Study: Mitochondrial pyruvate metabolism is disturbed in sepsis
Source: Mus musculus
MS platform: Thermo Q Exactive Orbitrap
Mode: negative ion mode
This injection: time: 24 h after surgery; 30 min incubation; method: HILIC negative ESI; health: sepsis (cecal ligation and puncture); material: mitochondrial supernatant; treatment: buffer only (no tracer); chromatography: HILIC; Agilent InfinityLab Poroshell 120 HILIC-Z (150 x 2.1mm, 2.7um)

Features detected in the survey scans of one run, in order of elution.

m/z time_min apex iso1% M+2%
217.002 8.16 7.9e6 - -
338.141 8.17 4.3e5 - -
158.119 8.24 6.7e6 - -
234.981 8.24 3.4e5 - -
338.199 8.28 5.4e5 - -
234.969 8.28 3.8e5 - -
221.955 8.29 9.4e5 - -
326.109 8.29 4.4e5 - -
134.047 8.29 3.3e5 - -
334.079 8.30 4.5e5 - -
99.006 8.30 3.0e5 - -
181.072 8.31 2.9e5 - -
101.024 8.34 5.3e6 - -
117.929 8.34 4.3e6 - -
156.998 8.34 5.0e5 - -
141.014 8.35 3.3e5 - -
201.025 8.36 3.7e6 - -
301.129 8.36 4.2e5 - -
154.947 8.36 3.7e5 - -
172.958 8.37 1.7e6 - -
240.870 8.37 8.5e5 - -
203.023 8.37 5.5e5 - -
141.020 8.37 3.1e5 - -
232.978 8.37 3.0e5 - -
300.126 8.39 4.0e6 8 -
202.145 8.39 3.9e5 - -
94.981 8.40 3.2e6 - -
113.024 8.41 2.1e6 - -
236.991 8.41 5.3e5 - -
234.970 8.41 3.2e5 - -
240.121 8.43 6.9e5 - -
159.122 8.43 5.6e5 - -
238.869 8.44 6.3e5 - -
237.870 8.45 5.4e5 - -
283.027 8.46 8.4e5 - -
280.167 8.46 3.2e5 - -
172.134 8.47 9.3e5 - -
134.895 8.48 3.8e5 - -
239.871 8.48 3.2e5 - -
234.969 8.49 3.6e5 - -
242.872 8.49 3.1e5 - -
299.005 8.51 1.5e6 - -
234.871 8.53 5.4e5 - -
295.910 8.53 3.7e5 - -
216.853 8.56 3.0e5 - -
194.905 8.57 3.3e5 - -
290.952 8.58 1.1e6 - -
102.056 8.60 3.2e5 - -
217.002 8.61 9.7e6 7 -
223.019 8.61 3.0e6 - -
178.973 8.61 8.8e5 - -
139.038 8.61 5.1e5 - -
401.129 8.62 9.8e5 - -
156.991 8.62 9.1e5 - -
305.021 8.62 8.8e5 - -
183.027 8.62 5.4e5 - -
188.017 8.62 3.8e5 - -
117.929 8.63 4.8e6 - -
114.934 8.63 2.0e6 - -
118.927 8.63 1.2e6 - -
130.944 8.64 5.6e6 - -
101.024 8.64 5.5e6 - -
161.914 8.64 7.8e5 - -
185.043 8.66 4.3e6 7 -
213.908 8.66 9.9e5 - -
240.968 8.66 7.3e5 - -
202.026 8.66 5.2e5 - -
199.058 8.66 5.1e5 - -
288.897 8.66 3.3e5 - -
318.978 8.67 8.9e5 - -
267.045 8.67 4.4e5 - -
481.982 8.67 4.0e5 - -
319.952 8.68 4.1e5 - -
264.965 8.68 3.3e5 - -
136.991 8.68 3.2e5 - -
106.918 8.68 3.2e5 - -
191.947 8.69 1.2e6 - -
270.941 8.69 1.0e6 - -
237.971 8.69 9.3e5 - -
263.967 8.69 6.3e5 - -
213.038 8.69 5.3e5 - -
361.003 8.69 4.3e5 - -
201.038 8.69 3.2e5 - -
217.002 8.70 9.9e6 - -
316.977 8.70 6.7e6 8 41
271.939 8.70 6.0e6 - -
142.020 8.70 1.9e6 - -
399.978 8.70 1.6e6 - -
190.949 8.70 1.2e6 - -
157.012 8.70 1.1e6 - -
192.945 8.70 4.5e5 - -
223.950 8.70 4.0e5 - -
171.986 8.70 3.5e5 - -
202.949 8.70 3.2e5 - -
89.926 8.70 7.1e5 - -
400.976 8.70 5.7e5 - -
411.934 8.70 5.7e5 - -
212.910 8.70 4.9e5 - -
261.028 8.71 4.3e5 - -
320.970 8.71 4.2e5 - -
234.969 8.71 4.1e5 - -
398.980 8.72 1.4e6 - -
143.991 8.72 1.2e6 - -
156.001 8.72 7.4e5 - -
301.980 8.72 5.1e5 - -
320.949 8.72 4.5e5 - -
90.924 8.72 3.4e5 - -
381.007 8.72 3.1e5 - -
317.975 8.73 1.0e7 - -
236.976 8.73 2.5e6 - -
169.012 8.73 1.9e6 - -
219.978 8.73 1.7e6 - -
345.970 8.73 3.7e5 - -
176.960 8.73 3.6e5 - -
272.937 8.73 3.2e5 - -
237.950 8.74 9.8e5 - -
393.961 8.74 4.6e5 - -
344.972 8.74 4.0e5 - -
291.987 8.75 5.0e5 - -
192.955 8.75 4.3e5 - -
300.982 8.75 4.1e5 - -
91.921 8.75 3.3e5 - -
208.950 8.76 6.8e6 5 -
218.980 8.76 1.7e6 - -
262.970 8.76 8.8e5 - -
335.077 8.76 8.1e5 - -
175.962 8.76 7.9e5 - -
220.976 8.76 7.6e5 - -
233.994 8.76 6.5e5 - -
238.947 8.76 6.4e5 - -
222.953 8.76 5.0e5 - -
199.028 8.76 4.8e5 - -
108.996 8.76 4.7e5 - -
191.984 8.76 4.6e5 - -
205.963 8.76 3.8e5 - -
169.050 8.76 3.5e5 - -
362.001 8.76 3.2e5 - -
238.968 8.77 2.9e6 - -
368.152 8.77 1.3e6 15 -
279.001 8.77 6.1e5 - -
232.996 8.77 5.7e5 - -
239.945 8.77 4.0e5 - -
249.977 8.77 3.4e5 - -
177.958 8.77 3.1e5 - -
199.022 8.77 2.9e5 - -
412.932 8.78 4.7e5 - -
99.009 8.79 1.5e6 - -
90.934 8.80 3.1e5 - -
127.001 8.81 4.9e6 3 -
318.227 8.82 4.7e6 16 -
304.211 8.82 1.1e6 14 -
141.018 8.82 4.0e5 - -
153.924 8.83 4.5e5 - -
294.183 8.84 1.3e6 17 32
212.926 8.84 1.2e6 - -
124.894 8.84 5.3e5 - -
191.879 8.84 4.9e5 - -
300.138 8.84 4.4e5 - -
212.932 8.84 3.9e5 - -
197.913 8.84 3.2e5 - -
189.882 8.85 2.9e6 - -
197.808 8.85 1.6e6 - -
270.139 8.85 1.5e6 13 68
127.874 8.85 1.5e6 - -
195.810 8.85 1.3e6 - -
232.087 8.85 1.3e6 - -
72.943 8.85 1.0e6 - -
129.871 8.85 9.7e5 - -
70.946 8.85 9.5e5 - -
234.084 8.85 8.3e5 - -
272.154 8.85 8.2e5 - -
199.805 8.85 8.1e5 - -
92.928 8.85 7.7e5 - -
130.868 8.85 7.1e5 - -
162.842 8.85 6.9e5 - -
322.169 8.85 6.8e5 - -
188.884 8.85 6.3e5 - -
257.818 8.85 6.0e5 - -
255.821 8.85 5.2e5 - -
324.166 8.85 3.6e5 - -
131.866 8.85 3.5e5 - -
216.092 8.85 3.1e5 - -
134.895 8.86 1.3e6 - -
186.887 8.86 1.2e6 - -
310.105 8.86 6.7e5 - -
164.839 8.86 6.3e5 - -
274.151 8.86 5.5e5 - -
129.869 8.86 5.3e5 - -
136.892 8.86 4.7e5 - -
192.958 8.86 3.8e5 - -
196.111 8.86 3.6e5 - -
210.931 8.87 4.8e6 5 17
187.884 8.87 4.5e6 - -
213.926 8.87 2.9e6 - -
163.840 8.87 2.7e6 - -
128.871 8.87 1.2e6 - -
167.834 8.87 8.3e5 - -
214.924 8.87 7.8e5 - -
94.925 8.87 6.0e5 - -
153.869 8.87 3.8e5 - -
197.022 8.87 3.8e5 - -
211.929 8.88 8.6e6 - -
165.837 8.88 2.4e6 - -
298.141 8.88 1.5e6 14 -
295.928 8.88 6.8e5 - -
292.933 8.88 4.8e5 - -
294.110 8.88 4.0e5 - -
116.972 8.89 2.5e6 - -
293.931 8.89 1.9e6 - -
130.957 8.89 1.3e6 - -
321.230 8.89 9.9e5 21 35
184.905 8.89 8.2e5 - -
160.999 8.89 6.3e5 - -
196.092 8.89 6.1e5 - -
292.094 8.89 5.6e5 - -
125.892 8.89 5.1e5 - -
195.934 8.89 4.1e5 - -
119.947 8.89 3.2e5 - -
278.188 8.89 3.0e5 - -
194.095 8.90 1.7e6 - -
210.090 8.90 1.1e6 - -
118.969 8.90 8.9e5 - -
215.032 8.90 3.9e5 - -
330.131 8.90 3.7e5 - -
224.069 8.90 3.2e5 - -
132.954 8.91 4.2e5 - -
72.993 8.92 1.5e6 - -
248.954 8.92 3.0e5 - -
399.978 8.96 7.8e5 - -
213.908 8.96 5.6e5 - -
191.947 8.96 5.4e5 - -
263.967 8.96 5.1e5 - -
240.121 8.96 3.3e5 - -
233.994 8.97 4.7e5 - -
132.030 8.97 4.0e5 - -
338.141 8.97 7.4e5 - -
204.965 8.99 9.8e5 - -
153.056 9.00 1.4e6 - -
201.038 9.00 4.6e5 - -
185.012 9.00 3.1e5 - -
335.077 9.01 4.1e5 - -
139.080 9.02 3.0e6 - -
146.046 9.02 1.7e6 - -
188.129 9.02 4.5e5 - -
206.960 9.02 4.0e5 - -
171.027 9.03 2.7e6 6 -
174.113 9.03 1.8e6 - -
215.053 9.03 4.9e5 - -
138.074 9.03 3.8e5 - -
205.963 9.04 8.3e5 - -
199.022 9.04 7.3e5 - -
174.002 9.04 3.1e5 - -
169.050 9.05 3.7e5 - -
122.907 9.05 3.0e5 - -
128.035 9.06 2.3e6 - -
100.004 9.06 6.0e5 - -
171.020 9.08 3.5e5 - -
178.972 9.12 8.6e5 - -
267.045 9.13 5.4e5 - -
199.028 9.15 4.7e5 - -
127.996 9.17 3.8e5 - -
300.126 9.18 3.1e6 - -
99.009 9.18 1.9e6 - -
96.970 9.19 5.3e6 - -
157.012 9.19 1.1e6 - -
305.021 9.19 7.7e5 - -
264.108 9.19 3.7e5 - -
149.024 9.19 3.5e5 - -
229.069 9.22 3.5e5 - -
78.959 9.26 8.9e5 - -
156.998 9.27 5.0e5 - -
156.005 9.27 3.3e5 - -
95.025 9.28 3.3e5 - -
146.966 9.30 3.1e5 - -
122.033 9.31 3.1e5 - -
146.966 9.35 3.2e5 - -
236.870 9.36 3.6e5 - -
181.072 9.37 3.1e5 - -
345.274 9.38 7.3e5 - -
303.235 9.38 3.5e5 - -
119.025 9.42 4.3e5 - -
143.021 9.42 3.9e5 - -
401.129 9.45 1.0e6 - -
274.129 9.45 8.1e5 - -
346.294 9.45 6.8e5 - -
147.030 9.45 4.5e5 - -
302.232 9.46 2.0e6 - -
234.871 9.46 6.5e5 - -
110.025 9.46 5.1e5 - -
94.981 9.54 4.1e6 - -
220.898 9.55 3.3e5 - -
118.933 9.57 3.7e5 - -
130.944 9.58 9.2e6 - -
169.062 9.59 8.8e5 - -
164.071 9.62 4.0e5 - -
173.104 9.63 3.4e5 - -
185.006 9.64 5.4e5 - -
92.975 9.67 4.1e5 - -
173.045 9.68 4.1e5 - -
162.893 9.69 1.5e6 - -
206.906 9.69 3.1e5 - -
127.015 9.70 3.8e5 - -
203.904 9.71 3.0e5 - -
159.894 9.74 1.0e6 - -
237.870 9.74 6.4e5 - -
202.903 9.74 5.1e5 - -
154.996 9.75 5.3e5 - -
239.871 9.75 3.8e5 - -
123.028 9.77 3.5e5 - -
349.196 9.79 3.4e5 - -
160.893 9.81 1.1e6 - -
204.903 9.81 8.0e5 - -
147.020 9.82 1.0e6 - -
109.029 9.83 3.7e5 - -
242.872 9.88 4.1e5 - -
105.019 9.90 6.8e5 - -
144.967 9.90 6.3e5 - -
117.929 9.93 4.5e6 - -
164.895 9.93 6.0e5 - -
201.904 9.93 5.4e5 - -
90.019 9.94 3.8e5 - -
213.038 9.98 1.7e6 - -
171.030 9.98 1.1e6 - -
164.002 9.98 5.0e5 - -
198.905 10.01 4.6e5 - -
104.043 10.03 1.4e6 - -
179.056 10.03 1.2e6 - -
251.014 10.04 7.7e5 - -
161.894 10.04 6.5e5 - -
170.015 10.04 3.6e5 - -
238.869 10.04 6.6e5 - -
119.035 10.06 5.5e6 - -
125.024 10.06 5.0e5 - -
100.934 10.07 7.8e6 - -
75.009 10.07 7.6e6 - -
158.893 10.07 5.8e5 - -
169.050 10.07 4.9e5 - -
163.004 10.09 3.8e5 - -
112.004 10.09 3.1e5 - -
145.062 10.10 1.2e6 - -
162.020 10.10 9.8e5 - -
147.030 10.12 5.6e5 - -
174.019 10.12 4.3e5 - -
123.009 10.14 4.3e5 - -
186.046 10.15 3.9e5 - -
147.030 10.18 5.1e5 - -
111.009 10.20 1.0e6 - -
232.118 10.24 4.2e5 - -
240.870 10.26 9.5e5 - -
184.007 10.26 3.5e5 - -
185.043 10.27 5.6e6 - -
156.895 10.27 9.0e5 - -
199.058 10.27 8.9e5 - -
137.024 10.27 5.6e5 - -
201.957 10.27 4.8e5 - -
125.024 10.27 4.3e5 - -
130.051 10.30 5.9e5 - -
86.061 10.31 8.7e5 - -
188.017 10.31 7.9e5 - -
122.025 10.31 5.2e6 - -
136.040 10.31 9.5e5 - -
216.853 10.34 3.1e5 - -
139.038 10.36 1.1e6 - -
240.124 10.37 3.1e5 - -
324.176 10.38 3.8e5 - -
143.991 10.39 2.2e6 - -
146.966 10.39 9.2e5 - -
176.909 10.39 5.2e5 - -
125.024 10.39 3.8e5 - -
155.002 10.44 1.1e7 - -
125.024 10.46 3.6e5 - -
174.908 10.47 3.5e5 - -
100.934 10.50 8.0e6 - -
101.024 10.53 1.1e7 - -
155.002 10.54 1.1e7 - -
100.040 10.60 5.3e5 - -
262.129 10.66 3.9e5 - -
155.035 10.66 3.2e5 - -
125.024 10.68 4.3e5 - -
118.059 10.69 4.4e5 - -
240.123 10.69 3.2e5 - -
161.914 10.70 1.5e6 - -
234.134 10.71 2.0e6 - -
173.909 10.71 3.3e5 - -
155.002 10.72 1.1e7 - -
124.984 10.72 4.3e5 - -
117.056 10.73 7.4e6 - -
167.032 10.76 4.8e5 - -
169.050 10.77 4.3e5 - -
171.986 10.79 2.0e6 - -
147.030 10.79 4.8e5 - -
186.150 10.79 3.7e5 - -
169.012 10.80 6.5e6 - -
146.966 10.80 1.2e6 - -
240.123 10.80 3.7e5 - -
155.035 10.80 3.7e5 - -
155.035 10.84 3.9e5 - -
169.050 10.90 4.5e5 - -
147.030 10.91 4.5e5 - -
197.006 10.95 2.3e6 - -
